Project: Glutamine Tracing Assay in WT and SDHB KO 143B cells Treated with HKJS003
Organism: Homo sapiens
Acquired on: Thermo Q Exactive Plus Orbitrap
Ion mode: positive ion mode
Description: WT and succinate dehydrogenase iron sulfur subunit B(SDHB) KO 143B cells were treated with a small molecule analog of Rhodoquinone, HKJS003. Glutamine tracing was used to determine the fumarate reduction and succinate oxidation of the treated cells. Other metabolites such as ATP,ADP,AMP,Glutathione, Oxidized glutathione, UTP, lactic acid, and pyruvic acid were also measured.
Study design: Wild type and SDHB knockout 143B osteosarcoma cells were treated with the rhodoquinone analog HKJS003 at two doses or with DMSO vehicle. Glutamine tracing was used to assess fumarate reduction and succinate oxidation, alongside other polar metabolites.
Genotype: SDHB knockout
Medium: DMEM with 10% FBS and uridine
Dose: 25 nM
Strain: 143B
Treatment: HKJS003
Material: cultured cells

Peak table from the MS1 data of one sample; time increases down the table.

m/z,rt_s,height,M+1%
228.196,242,2.8e4,-
172.043,244,5.4e4,-
163.133,244,4.7e4,-
332.141,244,4.4e4,-
85.029,244,4.1e4,-
385.178,244,3.5e4,-
126.055,244,3.3e4,-
283.104,244,3.0e4,-
536.166,244,2.7e4,-
459.326,244,2.6e4,-
127.073,244,2.0e4,-
136.062,245,4.1e5,-
95.061,245,3.4e5,-
236.168,245,1.2e5,-
156.999,245,9.6e4,-
167.107,245,3.2e4,-
538.390,245,2.8e4,-
178.981,245,2.7e4,-
251.185,245,2.5e4,-
212.085,245,2.3e4,-
358.234,245,1.7e4,-
154.990,247,5.1e4,-
571.461,247,3.9e4,-
121.088,247,3.7e4,-
680.480,247,2.9e4,-
198.185,247,2.6e4,-
189.123,248,4.8e4,-
398.174,248,4.1e4,-
153.091,248,2.7e4,-
205.086,248,2.3e4,-
357.147,250,7.6e4,-
113.035,250,5.3e4,-
123.081,250,3.3e4,-
160.901,250,3.3e4,-
373.121,250,3.2e4,-
181.122,250,3.0e4,-
406.263,250,2.8e4,-
212.106,250,2.2e4,-
144.928,251,1.4e5,-
269.161,251,5.6e4,-
